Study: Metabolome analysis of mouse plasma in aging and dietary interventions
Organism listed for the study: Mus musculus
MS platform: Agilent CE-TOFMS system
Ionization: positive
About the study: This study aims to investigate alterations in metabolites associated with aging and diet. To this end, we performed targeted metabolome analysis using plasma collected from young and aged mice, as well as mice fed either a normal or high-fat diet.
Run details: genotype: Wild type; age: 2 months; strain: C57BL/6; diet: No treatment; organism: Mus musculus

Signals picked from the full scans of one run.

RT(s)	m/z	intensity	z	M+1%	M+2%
836	144.140	7.3e3	-	-	-
836	64.019	3.2e3	-	-	-
837	309.170	4.6e3	-	-	-
837	66.578	4.8e3	-	-	-
839	116.986	4.3e3	-	-	-
839	67.332	2.6e3	-	-	-
840	66.024	8.9e3	-	-	-
840	457.353	2.9e3	-	-	-
841	66.846	3.8e3	-	-	-
841	130.158	4.6e3	-	-	-
841	68.016	4.2e3	-	-	-
843	66.230	8.3e3	-	-	-
843	87.080	3.0e3	-	-	-
845	165.063	4.6e3	-	-	-
845	309.170	1.2e4	-	-	-
846	153.030	6.4e3	-	-	-
846	68.019	3.6e3	-	-	-
847	162.991	4.8e3	-	-	-
847	135.027	3.0e3	-	-	-
847	385.291	2.6e3	-	-	-
847	66.832	3.7e3	-	-	-
851	65.996	8.9e3	-	-	-
851	107.069	4.3e3	-	-	-
852	66.841	3.6e3	-	-	-
853	66.775	3.9e3	-	-	-
853	66.785	3.9e3	-	-	-
853	93.049	3.0e3	-	-	-
853	135.023	2.7e3	-	-	-
854	425.213	6.9e3	-	-	-
854	165.059	4.0e3	1	20	-
855	369.295	4.0e3	-	-	-
855	295.154	3.2e3	-	-	-
857	182.033	3.2e3	-	-	-
857	117.010	2.8e3	-	-	-
857	83.149	2.8e3	-	-	-
857	64.980	2.7e3	-	-	-
859	151.089	3.7e3	-	-	-
859	67.026	3.2e3	-	-	-
860	64.017	3.8e3	-	-	-
861	84.962	3.1e3	-	-	-
861	135.022	3.0e3	-	-	-
861	107.069	3.7e3	-	-	-
862	116.996	5.3e3	-	-	-
863	116.986	4.2e3	-	-	-
864	224.151	1.2e4	-	-	-
864	112.039	3.7e3	-	-	-
865	66.601	4.7e3	-	-	-
865	68.071	2.7e3	-	-	-
866	66.230	8.0e3	-	-	-
869	116.986	4.9e3	-	-	-
869	66.578	4.8e3	-	-	-
869	135.002	4.7e3	-	-	-
869	66.709	4.1e3	-	-	-
870	165.063	3.9e3	-	-	-
870	93.052	3.2e3	-	-	-
871	87.080	2.9e3	-	-	-
871	65.996	8.7e3	-	-	-
871	68.023	4.1e3	-	-	-
872	68.997	5.0e3	-	-	-
872	66.615	4.5e3	-	-	-
872	51.106	2.7e3	-	-	-
873	65.940	9.7e3	-	-	-
873	65.921	9.8e3	-	-	-
874	67.328	2.7e3	-	-	-
876	66.705	4.2e3	-	-	-
876	68.071	2.7e3	-	-	-
877	66.230	8.4e3	-	-	-
877	125.039	3.0e3	-	-	-
879	107.069	4.1e3	-	-	-
879	116.986	5.1e3	-	-	-
879	297.239	2.6e3	-	-	-
881	83.149	2.8e3	-	-	-
882	66.277	7.3e3	-	-	-
882	66.554	5.1e3	-	-	-
883	425.220	6.5e3	-	-	-
883	68.075	2.9e3	-	-	-
885	65.780	1.3e4	-	-	-
885	65.996	9.2e3	-	-	-
885	66.315	6.7e3	-	-	-
885	68.016	4.0e3	-	-	-
886	66.172	1.3e4	-	-	-
886	297.239	2.7e3	-	-	-
887	65.940	9.5e3	-	-	-
887	68.997	5.3e3	-	-	-
887	184.170	3.8e3	-	-	-
888	134.997	4.8e3	-	-	-
888	66.775	4.1e3	-	-	-
888	84.962	2.7e3	-	-	-
889	66.531	5.1e3	-	-	-
891	83.149	2.8e3	-	-	-
892	116.996	5.4e3	-	-	-
892	66.625	4.5e3	-	-	-
893	165.063	3.9e3	1	21	-
894	165.059	4.1e3	-	-	-
897	66.181	1.3e4	-	-	-
899	68.020	4.1e3	-	-	-
899	67.162	3.4e3	-	-	-
899	66.955	3.2e3	-	-	-
901	66.230	8.1e3	-	-	-
901	66.766	4.0e3	-	-	-
901	117.010	3.1e3	-	-	-
903	66.024	8.8e3	-	-	-
903	66.160	1.3e4	-	-	-
903	151.089	4.1e3	-	-	-
903	297.239	3.0e3	-	-	-
904	66.418	5.9e3	-	-	-
905	66.671	4.6e3	-	-	-
905	68.996	5.4e3	-	-	-
905	66.634	4.6e3	-	-	-
906	65.991	9.3e3	-	-	-
906	93.049	2.8e3	-	-	-
906	117.010	2.8e3	-	-	-
907	66.615	4.8e3	-	-	-
907	55.037	1.2e4	-	-	-
908	67.016	3.2e3	-	-	-
909	135.002	5.2e3	-	-	-
909	425.213	6.6e3	-	-	-
909	134.997	5.8e3	-	-	-
909	66.983	3.0e3	-	-	-
910	66.230	8.2e3	-	-	-
911	67.285	2.7e3	-	-	-
913	66.540	5.0e3	-	-	-
914	93.049	2.8e3	-	-	-
915	67.180	3.4e3	-	-	-
916	67.002	3.2e3	-	-	-
916	457.353	3.1e3	-	-	-
917	66.441	5.7e3	-	-	-
917	68.022	4.1e3	-	-	-
917	425.220	6.7e3	-	-	-
917	66.362	6.2e3	-	-	-
918	66.644	4.6e3	-	-	-
920	93.052	2.9e3	-	-	-
921	385.291	2.9e3	-	-	-
921	97.171	5.4e3	-	-	-
921	216.197	4.5e3	-	-	-
921	66.940	3.5e3	-	-	-
921	97.202	3.5e3	-	-	-
921	83.149	3.1e3	-	-	-
922	65.883	1.1e4	-	-	-
923	67.271	2.7e3	-	-	-
923	67.021	3.4e3	-	-	-
923	267.229	2.7e3	-	-	-
925	165.063	3.4e3	-	-	-
925	297.239	2.7e3	1	26	-
925	116.986	5.0e3	-	-	-
926	66.253	8.1e3	-	-	-
927	66.484	5.2e3	-	-	-
928	104.071	5.8e3	-	-	-
928	107.073	3.9e3	-	-	-
929	66.521	5.4e3	-	-	-
929	66.691	4.3e3	-	-	-
931	65.799	1.3e4	-	-	-
931	425.213	6.9e3	-	-	-
932	244.093	2.8e3	-	-	-
933	66.033	8.7e3	-	-	-
933	64.017	3.7e3	-	-	-
933	93.049	2.8e3	-	-	-
934	197.224	2.7e3	-	-	-
935	162.991	5.1e3	-	-	-
935	84.962	3.4e3	-	-	-
937	66.634	4.5e3	-	-	-
937	297.239	2.8e3	-	-	-
937	65.907	1.0e4	-	-	-
937	66.343	6.3e3	-	-	-
938	93.052	2.7e3	-	-	-
939	66.705	4.0e3	-	-	-
940	66.230	8.1e3	-	-	-
940	107.069	4.1e3	-	-	-
940	67.219	3.0e3	-	-	-
941	66.681	4.3e3	-	-	-
941	67.021	3.5e3	-	-	-
943	165.063	4.2e3	-	-	-
943	68.020	4.0e3	-	-	-
945	83.149	3.0e3	-	-	-
945	377.330	3.4e3	-	-	-
945	93.049	2.9e3	-	-	-
947	97.171	8.2e3	-	-	-
947	66.733	4.1e3	-	-	-
947	87.080	2.8e3	-	-	-
949	67.190	3.2e3	-	-	-
951	66.672	4.4e3	-	-	-
951	66.917	3.4e3	-	-	-
952	151.095	3.7e3	-	-	-
954	66.634	4.5e3	-	-	-
954	107.073	3.7e3	-	-	-
955	65.790	1.3e4	-	-	-
955	66.606	4.8e3	-	-	-
955	66.775	3.8e3	-	-	-
955	66.950	3.1e3	-	-	-
956	66.851	3.6e3	-	-	-
957	117.010	3.1e3	-	-	-
957	67.247	2.9e3	-	-	-
958	68.023	4.0e3	-	-	-
959	68.998	6.1e3	-	-	-
959	116.986	5.0e3	-	-	-
959	151.089	3.8e3	-	-	-
959	67.309	2.7e3	-	-	-
959	182.033	3.0e3	-	-	-
961	246.210	3.9e3	-	-	-
961	93.052	2.9e3	-	-	-
961	107.063	6.2e3	1	14	-
961	240.145	4.3e3	-	-	-
962	151.095	3.9e3	-	-	-
965	66.254	7.5e3	-	-	-
966	165.059	3.7e3	-	-	-
968	252.181	9.8e3	-	-	-
968	72.081	8.9e3	-	-	-
968	140.068	3.3e3	-	-	-
969	66.182	1.3e4	-	-	-
969	217.156	2.9e3	-	-	-
969	140.072	3.8e3	-	-	-
970	67.219	2.9e3	-	-	-
971	66.446	5.7e3	-	-	-
971	107.069	4.3e3	-	-	-
971	66.818	3.9e3	-	-	-
972	66.709	4.3e3	-	-	-
973	316.287	3.5e3	-	-	-
973	66.024	8.8e3	-	-	-
973	66.249	8.3e3	-	-	-
973	66.521	5.1e3	-	-	-
973	83.149	2.8e3	-	-	-
974	65.949	9.6e3	-	-	-
974	67.021	3.2e3	-	-	-
975	65.991	9.2e3	-	-	-
975	425.220	7.2e3	-	-	-
975	66.644	4.6e3	-	-	-
976	457.353	3.0e3	-	-	-
976	67.313	2.7e3	-	-	-
976	297.245	2.6e3	-	-	-
977	66.808	3.8e3	-	-	-
977	93.052	2.8e3	-	-	-
979	107.073	3.6e3	-	-	-
979	116.986	5.2e3	-	-	-
979	66.535	5.2e3	-	-	-
980	425.213	6.7e3	-	-	-
981	55.037	1.2e4	-	-	-
981	151.089	4.1e3	-	-	-
981	66.757	4.0e3	-	-	-
981	67.025	3.3e3	-	-	-
981	118.091	2.8e3	-	-	-
982	258.210	3.5e3	-	-	-
985	116.986	5.4e3	-	-	-
985	162.991	4.7e3	-	-	-
985	66.230	8.2e3	-	-	-
987	66.517	5.3e3	-	-	-
988	68.021	4.1e3	-	-	-
988	93.052	2.7e3	-	-	-
989	116.997	4.2e3	-	-	-
989	266.200	3.7e3	-	-	-
990	66.606	4.9e3	-	-	-
990	68.024	4.0e3	-	-	-
990	86.098	2.9e3	-	-	-
992	151.089	3.9e3	-	-	-
992	457.346	2.7e3	-	-	-
993	107.072	3.6e3	-	-	-
993	182.033	3.1e3	-	-	-
994	165.063	4.2e3	-	-	-
995	64.985	2.7e3	-	-	-
995	66.540	5.0e3	-	-	-
995	130.086	4.7e3	-	-	-
996	66.277	7.2e3	-	-	-
997	153.030	6.7e3	-	-	-
997	68.017	3.9e3	-	-	-
997	67.200	3.1e3	-	-	-
997	135.022	3.0e3	-	-	-
997	151.095	3.5e3	-	-	-
998	66.366	6.3e3	-	-	-
999	51.105	2.7e3	-	-	-
1000	266.199	5.4e3	-	-	-
1000	86.098	3.6e3	-	-	-
1003	66.606	4.6e3	-	-	-
1003	67.342	2.6e3	-	-	-
1003	66.531	4.9e3	-	-	-
1004	64.979	2.8e3	-	-	-
1005	68.020	4.1e3	-	-	-
1005	66.780	3.8e3	-	-	-
1007	66.686	4.1e3	-	-	-
1007	64.017	3.8e3	-	-	-
1007	135.027	3.0e3	-	-	-
1008	66.295	7.3e3	-	-	-
1008	425.220	6.3e3	-	-	-
1009	66.253	8.0e3	-	-	-
1009	151.089	4.3e3	-	-	-
1009	182.033	2.9e3	-	-	-
1011	107.069	3.7e3	-	-	-
1011	93.051	3.0e3	-	-	-
1012	68.017	3.9e3	-	-	-
1012	138.055	2.8e3	-	-	-
1014	66.582	4.7e3	-	-	-
1014	67.025	3.3e3	-	-	-
1015	55.037	1.1e4	-	-	-
1016	302.198	4.5e3	-	-	-
1017	66.234	8.0e3	-	-	-
1019	67.167	3.5e3	-	-	-
1019	254.161	3.7e3	-	-	-
1021	65.897	1.1e4	-	-	-
1021	162.991	5.0e3	-	-	-
1022	66.196	9.8e3	-	-	-
1022	66.625	4.6e3	-	-	-
1022	135.027	2.9e3	-	-	-
1023	66.931	3.3e3	-	-	-
1023	64.961	2.7e3	-	-	-
1023	66.512	5.1e3	-	-	-
1024	66.554	4.9e3	-	-	-
1025	68.072	2.7e3	-	-	-
1026	165.063	4.0e3	-	-	-
1026	66.917	3.4e3	-	-	-
1028	116.986	6.0e3	-	-	-
1028	134.997	5.6e3	-	-	-
1029	66.954	3.5e3	-	-	-
1029	179.027	2.7e3	-	-	-
1029	97.171	4.1e3	-	-	-
1029	182.033	2.9e3	-	-	-
1029	135.022	2.8e3	-	-	-
1031	67.233	3.1e3	-	-	-
1031	297.239	2.7e3	-	-	-
1031	66.766	4.0e3	-	-	-
1031	83.149	2.9e3	-	-	-
1032	107.073	4.1e3	-	-	-
1034	67.026	3.5e3	-	-	-
1035	425.213	6.8e3	-	-	-
1035	457.353	3.3e3	-	-	-
1036	66.230	8.2e3	-	-	-
1036	68.076	2.8e3	-	-	-
1037	65.790	1.3e4	-	-	-
1037	66.160	1.3e4	-	-	-
1039	68.023	4.2e3	-	-	-
1039	107.069	3.7e3	-	-	-
1039	67.261	2.8e3	-	-	-
1040	66.964	3.2e3	-	-	-
1041	153.034	5.9e3	-	-	-
1041	65.794	1.3e4	-	-	-
1041	66.719	4.1e3	-	-	-
1041	162.991	3.7e3	-	-	-
1042	151.056	9.4e3	-	-	-
1042	152.053	4.7e3	-	-	-
1042	151.095	4.5e3	-	-	-
1043	65.996	9.2e3	-	-	-
1043	149.086	5.2e3	-	-	-
1043	217.044	2.8e3	-	-	-
1043	66.460	5.6e3	-	-	-
1043	169.058	4.7e3	-	-	-
1044	66.691	4.2e3	-	-	-
1044	130.051	3.6e3	-	-	-
1045	66.160	1.3e4	-	-	-
1047	65.893	1.0e4	-	-	-
1049	64.974	2.7e3	-	-	-
1049	66.507	5.4e3	-	-	-
1050	117.087	1.1e4	-	-	-
1050	66.926	3.2e3	-	-	-
1050	93.049	2.9e3	-	-	-
1051	107.073	3.7e3	-	-	-
1051	116.996	5.4e3	-	-	-
1051	162.995	4.2e3	-	-	-
1053	66.841	3.5e3	-	-	-
1053	165.063	4.6e3	-	-	-
1054	64.016	3.6e3	-	-	-
1055	93.052	2.8e3	-	-	-
1055	66.568	4.9e3	-	-	-
1056	67.162	3.5e3	-	-	-
1057	153.030	6.4e3	-	-	-
1057	68.022	4.2e3	-	-	-
1057	97.173	3.9e3	-	-	-
1057	151.095	4.0e3	-	-	-
1057	64.019	3.5e3	-	-	-
1058	135.002	5.0e3	-	-	-
1058	83.149	2.9e3	-	-	-
1058	297.239	2.7e3	-	-	-
1060	66.235	8.2e3	-	-	-
1060	66.648	4.4e3	-	-	-
1061	425.220	6.7e3	-	-	-
1061	107.073	3.5e3	-	-	-
1061	66.019	9.0e3	-	-	-
1062	134.997	4.6e3	-	-	-
1063	116.986	4.8e3	-	-	-
1063	104.071	7.6e3	-	-	-
1063	68.018	3.9e3	-	-	-
1063	87.080	2.8e3	-	-	-
1065	67.228	3.2e3	-	-	-
1065	64.019	3.2e3	-	-	-
1065	66.024	8.7e3	-	-	-
1066	425.220	6.4e3	-	-	-
1067	385.291	2.7e3	-	-	-
1067	162.995	3.4e3	-	-	-
1067	162.079	2.7e3	-	-	-
1068	66.188	1.3e4	-	-	-
1069	67.021	3.2e3	-	-	-
1069	116.986	5.1e3	-	-	-
1070	117.010	2.9e3	-	-	-
1071	66.992	3.1e3	-	-	-
1073	116.991	6.6e3	-	-	-
1073	135.001	5.9e3	-	-	-
1073	165.059	4.5e3	-	-	-
1073	84.962	3.2e3	-	-	-
1073	66.286	7.4e3	-	-	-
1073	162.991	4.8e3	-	-	-
1073	93.049	3.0e3	-	-	-
1074	66.710	4.0e3	-	-	-
1077	177.105	5.7e3	-	-	-
1077	66.024	9.2e3	-	-	-
